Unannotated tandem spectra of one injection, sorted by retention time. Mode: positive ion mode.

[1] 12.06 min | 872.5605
97.0675:17 139.0455:16 143.1036:18 175.1538:17 230.1562:16 240.0942:27 308.1654:30 322.1855:16 326.1743:60 327.1763:61 344.1892:25 345.1844:24 354.1678:39 355.1718:26 372.1783:74 390.1896:36 432.1953:21 451.2356:17 531.2852:22 536.3741:17 640.3697:24 649.2935:19 700.4012:32 731.5621:17 752.5122:22 753.5158:41 761.4327:17 791.5740:35 812.5306:100 813.5457:61 814.5330:19 868.5764:17 869.5605:39 870.5912:17 870.6520:20 870.7759:20

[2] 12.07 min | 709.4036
139.0857:15 146.1242:17 167.1165:16 185.0672:20 193.0544:24 201.1737:15 206.0576:15 221.0341:15 293.6976:16 297.0902:19 403.3289:20 465.2349:18 477.2584:19 496.2786:20 503.2357:46 539.2669:58 540.2654:37 563.3004:18 564.3102:21 565.2443:26 579.2929:15 581.3102:100 582.3090:58 583.3153:25 591.2635:16 607.2940:44 622.3552:15 665.4052:38 666.4016:18 688.5316:15 706.4284:20 706.4803:33 706.5840:26 707.3671:15 707.4926:50 707.5911:31

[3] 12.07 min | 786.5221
88.8867:22 125.0881:22 181.1034:33 199.1169:25 222.1057:23 273.1557:35 277.1493:26 282.1474:41 300.1608:94 302.1418:22 305.1534:22 318.1693:80 319.1755:28 328.1524:57 346.1629:80 347.1678:22 364.1802:42 365.2939:23 503.2410:26 535.2637:50 536.2635:38 537.2801:32 571.4105:28 611.3898:26 614.3684:46 615.3669:38 666.4648:32 674.3912:24 705.5286:27 726.4902:68 727.5187:100 728.5129:39 783.2685:50 783.3956:34 784.4200:40 784.5303:36

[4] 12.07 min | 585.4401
109.0304:6 124.0737:8 133.0628:29 135.0781:11 137.1523:6 161.0584:38 163.0795:11 179.0694:25 180.0708:8 187.1427:8 189.0531:23 197.0784:9 207.0643:37 208.0683:9 225.0757:94 226.0788:19 227.0756:10 232.1095:7 269.2363:7 281.1400:23 282.1411:7 284.1313:7 286.1900:6 299.1476:34 300.1530:8 315.1844:6 337.1985:8 338.1960:8 411.2726:23 453.3649:7 506.3599:7 523.4028:7 525.4078:6 583.2991:10 583.4427:7 585.4324:100

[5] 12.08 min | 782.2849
139.0873:19 177.1105:16 281.1422:19 282.1425:19 300.1573:28 318.1701:33 320.1718:15 328.1566:31 329.1517:18 346.1639:74 347.1598:35 364.1757:42 400.2513:20 420.2310:30 421.2329:24 447.2131:21 462.2361:19 463.2234:15 517.2581:42 518.2613:25 531.2934:16 534.2613:70 535.2637:100 536.2681:39 537.2653:17 554.3448:16 614.3590:30 666.4672:26 726.4876:81 727.5178:32 778.7633:17 779.4402:17 779.5082:22 779.5584:67 780.2715:52 780.5524:35

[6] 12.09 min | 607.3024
207.0653:3 225.0761:6 420.2310:6 421.2361:3 475.2488:3 477.2635:4 488.2202:3 491.2066:3 492.2146:5 493.2617:5 503.2460:87 504.2491:41 505.2475:8 521.2559:26 522.2574:10 537.2492:7 538.2529:3 563.3011:9 564.3046:4 565.2454:25 566.2477:9 605.4021:24 607.2934:100

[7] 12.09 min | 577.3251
435.2528:5 447.2178:4 461.2308:2 506.2285:3 507.2737:10 508.2771:4 534.2628:2 535.2708:63 536.2734:20 537.2740:5 549.3232:3 577.3174:100

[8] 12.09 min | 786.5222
133.0955:11 245.1594:14 254.1544:20 272.1678:20 282.1463:21 283.1604:10 300.1589:43 301.1549:16 310.1453:24 318.1706:30 328.1550:37 329.1506:12 346.1651:100 347.1683:17 364.1756:20 400.2536:12 421.2326:18 502.2412:26 531.2925:18 536.2721:10 554.3468:13 614.3704:26 615.3617:11 666.4647:26 667.4744:16 674.3893:16 675.3813:26 676.4125:10 705.5355:13 726.4903:80 727.5061:29 728.4916:14 783.5444:15 783.6282:14 784.5190:11 784.5687:17

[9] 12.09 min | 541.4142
139.0873:2 146.1155:2 217.1956:3 249.1447:2 256.2614:2 264.0936:4 395.3344:2 441.2051:3 455.2272:2 456.2281:15 457.2292:5 458.2697:4 468.2058:2 484.2211:3 500.4839:3 515.2430:2 520.7690:5 523.2780:2 526.4242:4 538.4363:3 538.5249:4 539.4033:3 541.4074:100

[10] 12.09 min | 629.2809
146.1175:7 191.1737:6 219.0931:10 225.0809:11 251.1022:8 291.1270:7 306.2770:7 333.2009:6 337.2037:9 349.1455:5 371.2215:11 375.2505:6 377.2807:5 407.2306:5 499.2446:12 515.2018:19 543.2411:7 547.3531:6 587.2331:15 588.2349:11 610.5402:7 613.2903:7 626.4586:24 627.3123:6 627.4683:20 629.2748:100

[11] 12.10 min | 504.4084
152.0665:4 165.0918:4 165.1099:3 180.0990:39 181.1018:6 198.1114:3 208.0983:6 260.1244:9 261.1284:5 278.1347:6 311.2874:3 343.2601:3 368.2997:5 372.2479:7 390.2578:9 391.2756:3 393.2221:4 396.2899:3 486.4236:3 487.2640:3 488.4496:2 501.3645:2 502.3854:20 502.4792:3 504.4016:100

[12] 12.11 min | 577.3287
434.2460:3 435.2547:8 436.2578:2 447.2185:9 448.2223:3 461.2344:5 462.2392:3 506.2329:5 507.2773:22 508.2788:7 517.2615:2 534.2639:5 535.2734:74 536.2758:45 537.2774:10 549.3214:4 577.3206:100

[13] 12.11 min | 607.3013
207.0648:2 225.0749:3 420.2329:3 421.2339:2 475.2500:2 477.2643:2 492.2144:2 493.2603:4 503.2455:54 504.2467:20 505.2478:5 521.2555:15 522.2570:5 537.2485:3 563.3000:4 564.3043:2 565.2443:12 566.2485:3 604.4578:2 605.4023:18 607.2928:100

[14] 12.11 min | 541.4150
105.0697:2 133.0983:1 195.0994:2 214.1116:1 221.1985:2 223.2039:1 249.1678:1 282.2766:1 321.1588:1 388.1889:1 441.2081:3 442.2113:1 455.2211:3 456.2264:11 468.1910:1 511.2069:1 512.2133:2 515.2461:1 517.3845:1 525.4042:1 526.4183:1 527.4093:1 538.4461:1 539.2629:1 539.4344:3 541.4080:100

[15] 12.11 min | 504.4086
121.1057:3 128.0552:5 180.1015:35 208.0930:2 224.0934:4 260.1233:6 311.2898:2 321.2409:3 343.2680:4 350.2893:2 368.3087:2 387.2464:2 396.2976:6 403.2873:4 435.7632:3 448.1679:3 488.4571:4 501.2726:2 501.3537:2 502.3338:4 502.3857:14 502.5272:3 504.4019:100

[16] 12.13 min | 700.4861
122.0962:22 173.1321:16 201.1627:17 228.1375:29 246.1454:27 256.0967:17 256.1358:18 261.1107:20 268.1445:23 274.1449:50 292.1554:43 302.1377:48 303.1459:20 315.2026:17 320.1493:100 321.1584:26 343.9054:17 416.2043:30 445.2526:14 451.2974:23 476.2127:21 503.4873:18 528.3263:30 529.3235:14 535.2673:19 568.3148:13 584.3877:22 585.3839:22 588.3461:18 589.3470:22 640.4540:76 641.4599:33 642.4395:16 697.5078:25 697.5870:14 698.4946:14

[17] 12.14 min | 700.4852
96.0086:2 126.0556:3 133.0657:2 145.0710:3 165.0575:4 175.0739:3 177.0928:2 219.1399:2 228.1341:6 246.1476:5 247.1315:3 256.1336:7 265.1040:3 274.1412:6 284.1286:5 292.1505:6 302.1381:5 303.1397:5 320.1476:29 321.1501:7 416.2064:6 476.2290:3 528.3283:12 529.3263:5 535.2689:2 584.3857:4 588.3438:8 589.3499:3 638.4399:2 640.4484:14 641.4593:5 643.4669:2 696.7178:3 697.4999:4 698.5193:3 700.4750:100

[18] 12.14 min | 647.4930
121.1013:5 123.1158:5 139.0868:4 159.1239:5 165.1646:3 194.1201:5 233.0791:4 261.1854:6 317.2010:8 331.1753:4 335.2123:3 391.2538:3 437.1551:6 536.3135:4 608.4035:4 611.0073:5 629.5466:3 634.6579:3 644.4710:8 645.3420:3 645.4689:15 647.4849:100

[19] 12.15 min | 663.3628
129.0812:4 149.1316:4 159.1101:3 173.1544:5 244.1682:6 260.1270:5 282.2792:5 291.1953:4 305.2390:3 333.2112:3 417.2715:3 447.2214:5 461.2327:6 507.2823:4 517.2578:5 533.2583:8 534.2568:6 535.2689:50 535.8249:4 536.2734:14 537.2714:6 548.2735:5 575.3039:7 577.3162:55 578.3240:14 579.3247:3 603.4044:3 621.3054:10 622.2991:7 646.6371:5 648.4873:5 659.5107:5 660.4655:15 660.6372:5 661.4753:10 663.3549:100

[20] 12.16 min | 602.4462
122.0955:7 179.0660:5 186.0932:6 207.0678:5 225.0755:10 226.0841:8 249.1406:4 281.1396:6 293.1489:4 320.1907:5 360.1775:4 378.1911:5 433.2575:8 438.2138:4 474.3252:5 475.2450:4 488.2929:4 490.3151:15 491.3141:5 493.2776:8 501.2346:7 503.2404:9 504.4038:7 505.4161:7 519.2439:4 520.2411:4 521.2814:5 537.2638:4 545.3794:5 546.3817:4 563.2225:19 565.2280:4 599.4562:7 600.4202:25 600.4725:4 602.4401:100

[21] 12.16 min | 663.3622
109.0722:11 139.0857:16 145.0974:16 176.8415:11 188.1075:13 219.1404:11 221.1374:10 259.1477:10 264.2643:10 273.1883:9 285.1184:11 333.2133:10 334.2016:13 419.1891:12 461.2296:14 506.2287:19 517.2703:13 533.2572:16 534.2601:13 535.2706:98 536.2773:22 542.7310:10 549.2544:9 575.3000:18 577.3161:100 578.3190:56 579.3157:12 591.8115:11 605.5043:12 620.3143:10 621.2994:31 658.3177:20 660.4695:24 660.6138:13 661.4680:23 661.5359:15

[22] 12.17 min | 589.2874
108.0808:7 119.0825:3 121.0999:10 146.1072:4 161.1322:8 184.0916:3 197.0824:4 299.2043:5 333.2021:3 333.2448:7 335.2005:3 350.1240:3 395.2602:6 399.0651:4 406.1809:7 445.2311:5 454.3447:5 473.2257:4 475.3471:4 486.2111:3 487.2150:14 488.2210:9 489.2227:3 501.2270:10 502.2270:3 503.2352:5 511.4155:4 520.2360:8 532.3793:5 547.2320:48 548.2373:11 563.2736:3 569.4966:3 586.4671:9 587.4420:19 589.2814:100

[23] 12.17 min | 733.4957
122.0957:6 139.0886:6 177.1299:7 184.0778:13 185.1406:8 196.0591:8 291.1911:6 313.2738:6 337.0908:7 398.7592:7 408.2368:6 449.2104:18 450.2248:11 489.2250:11 500.3552:7 519.3563:7 561.3355:33 561.4078:8 562.3520:15 563.3447:8 567.2687:7 603.3423:8 621.3625:8 622.3920:12 623.3808:8 673.4687:16 674.4761:7 675.4636:7 687.3893:7 714.5102:8 714.5593:6 729.3811:6 729.5527:10 730.5338:19 731.5209:18 733.4894:100

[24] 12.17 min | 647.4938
109.1052:4 139.0873:7 145.1094:4 148.1243:5 150.0939:5 200.0980:5 262.2665:7 317.2066:3 335.2221:4 368.3858:3 391.2398:4 407.2556:3 467.4219:3 491.2065:5 535.2621:5 550.2556:3 569.4145:4 584.2103:3 627.5067:3 644.2885:3 644.3820:3 644.4521:5 644.4897:6 644.5698:3 645.2952:3 645.4334:6 645.4814:18 645.4973:9 645.5632:3 647.4857:100

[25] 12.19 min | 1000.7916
504.4021:100 505.4042:31 506.4087:7 519.3649:68 520.3680:22 521.3731:7

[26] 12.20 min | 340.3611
109.1037:4 254.2477:6 257.2655:3 303.3069:4 319.1944:5 322.3161:3 338.1835:3 338.3423:16 340.3561:100

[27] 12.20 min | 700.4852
173.0585:2 201.1265:2 216.0995:2 228.1373:4 229.1218:2 246.1481:4 256.1348:8 257.1357:2 274.1451:10 275.1485:2 284.1285:2 292.1538:4 293.1549:2 302.1393:8 317.1719:3 320.1495:20 321.1532:8 416.2058:4 417.2061:2 445.2564:3 446.2545:1 472.2692:2 476.2244:2 501.3235:2 528.3287:18 529.3326:9 530.3355:3 584.3910:2 588.3497:12 589.3554:4 640.4534:28 641.4563:11 642.4594:3 644.4052:2 698.5132:1 700.4753:100

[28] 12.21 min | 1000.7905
504.4026:100 505.4049:30 506.4064:7 519.3651:74 520.3679:29 521.3728:6

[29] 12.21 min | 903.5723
317.1120:7 407.2281:7 460.2379:7 493.2149:8 501.2226:9 517.2516:7 519.3619:11 535.2657:19 536.2736:13 548.2413:10 549.2388:6 563.2607:8 564.2369:8 565.2345:8 589.2462:11 607.2498:48 608.2570:20 624.2551:27 625.2668:64 626.2660:24 627.2723:11 729.5472:8 785.5085:7 842.5771:8 845.5396:9 846.5415:8 847.5693:6 885.5810:12 886.5153:9 899.6121:16 899.6758:7 900.5784:19 900.7123:7 901.5034:17 901.5760:26 903.5659:100

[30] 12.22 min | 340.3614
100.0759:4 116.1042:5 256.2691:4 312.3243:6 314.2745:4 338.3413:15 340.3578:100

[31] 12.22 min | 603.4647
122.0952:72 133.0496:31 160.0710:31 172.1173:28 177.0868:31 178.1529:35 179.0760:27 181.0917:28 186.0899:30 207.0627:34 214.1074:28 225.0759:87 255.2253:30 267.0992:27 273.1766:38 376.1731:33 377.1931:30 378.1908:61 433.2575:30 461.2292:26 488.3044:56 490.3167:35 493.1871:30 503.2508:27 504.3962:33 518.3873:26 533.2522:51 563.2958:33 575.2981:37 585.5668:39 587.4339:34 600.4227:98 600.5101:39 601.4266:100 601.4793:68 601.5304:48

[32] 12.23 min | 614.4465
137.1084:6 159.1188:7 217.2015:5 239.0542:8 249.1393:4 275.1922:7 295.1601:4 318.1740:4 332.2384:4 341.2661:5 369.1935:7 371.2062:5 372.1784:7 374.1864:4 375.2534:3 377.1818:4 390.1873:6 391.1917:6 429.2502:4 432.5227:5 447.2444:6 481.3550:7 502.3120:30 503.3181:14 523.4477:5 578.8059:5 595.4581:4 610.6129:4 611.2758:7 611.4850:5 612.4684:8 612.6138:3 614.4386:100

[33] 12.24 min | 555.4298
95.0862:4 187.1104:5 232.1765:4 271.1565:3 284.2613:15 312.2885:22 313.2921:6 316.3300:4 344.3555:5 479.2149:3 507.3413:5 536.5484:5 539.4235:3 540.4855:4 552.4219:34 553.2759:5 553.4277:33 553.5133:5 555.4238:100

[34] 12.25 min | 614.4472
149.1283:2 205.1430:2 239.0912:2 316.1151:3 331.1947:2 372.1802:2 373.1840:1 390.1887:17 391.1956:4 446.2532:4 502.3145:41 503.3201:18 504.3207:4 533.2557:1 558.3784:3 584.3655:2 597.4897:1 611.3297:1 611.5069:1 612.4587:2 612.4934:2 614.4402:100

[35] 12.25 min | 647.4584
105.0699:2 135.1202:2 142.0663:2 145.0970:2 171.0686:2 187.1497:1 202.1204:2 207.1016:2 215.1009:2 276.1667:2 293.0683:2 317.2905:2 348.1974:2 394.3280:2 405.1884:3 406.1964:1 423.2009:12 474.3081:1 496.9672:2 503.7737:2 527.0062:2 535.3267:20 536.3275:8 537.3315:2 542.4143:1 549.2427:1 627.4849:1 629.4992:1 643.4329:2 643.5250:2 644.4639:4 644.5739:1 645.4481:2 645.4975:2 645.5587:2 647.4506:100

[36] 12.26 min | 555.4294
100.0750:4 102.0965:3 114.0547:4 159.1191:4 180.1758:2 220.1486:4 221.0910:3 264.2731:2 268.2664:3 284.2591:13 285.2769:7 311.2272:4 311.2924:3 312.2910:13 313.2933:7 316.3251:3 326.3085:4 395.2898:3 411.3169:3 508.4320:3 524.3956:2 536.5285:6 537.5159:3 552.4214:21 552.5024:3 552.5495:2 552.8685:3 553.2843:8 553.4223:20 555.4250:100

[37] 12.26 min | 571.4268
112.0922:8 146.1175:9 157.1035:12 215.1812:7 220.1427:8 241.1717:8 257.2299:5 259.2128:7 295.1501:6 317.2124:11 327.2756:7 331.1778:8 349.1445:5 361.1826:9 369.2781:8 370.2745:7 405.3542:5 415.3526:5 454.3335:5 455.3037:9 474.3773:5 550.4977:5 552.4234:6 568.4254:10 569.2384:6 569.3111:7 569.4259:28 571.4191:100

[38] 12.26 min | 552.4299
100.0730:13 121.0643:6 133.0843:11 146.1178:10 175.1507:8 178.0843:7 256.2311:6 284.2575:15 285.2567:8 311.2980:6 312.2897:46 312.3288:6 313.2982:17 395.2980:6 424.0572:8 447.3993:5 455.6560:7 487.3534:7 511.3737:6 513.9575:7 536.5427:9 537.5350:6 538.4443:5 549.4072:19 549.4608:5 550.3042:6 550.4163:7 550.4602:16 550.6284:36 552.4243:100

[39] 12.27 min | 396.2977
126.0368:12 127.0431:5 133.0312:6 135.1168:4 151.1093:5 283.0872:6 299.1634:5 336.2708:8 393.2125:8 393.3128:4 394.3522:12 394.4054:4 396.2922:100

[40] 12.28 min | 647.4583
105.0743:1 121.1004:1 131.0901:1 136.1090:2 137.1349:1 142.1752:1 145.1256:1 149.0965:2 151.0759:2 187.1475:1 205.1711:1 215.1781:2 233.0988:1 253.0695:2 279.0868:2 311.0720:1 335.2289:2 362.1843:2 383.2187:1 405.1913:1 406.4047:1 423.1983:11 425.2083:2 517.3144:2 535.2434:1 535.3237:26 536.3240:8 537.3318:1 563.2896:1 634.6567:1 644.4739:2 644.5848:1 645.4122:1 645.4844:3 645.6097:1 647.4502:100

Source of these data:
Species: Cyanobacteria
Instrument: maXis
Preparation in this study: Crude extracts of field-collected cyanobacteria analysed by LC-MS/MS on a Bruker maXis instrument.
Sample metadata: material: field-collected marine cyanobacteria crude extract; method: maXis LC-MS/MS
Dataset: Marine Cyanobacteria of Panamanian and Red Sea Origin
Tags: cyanobacteria
Accession: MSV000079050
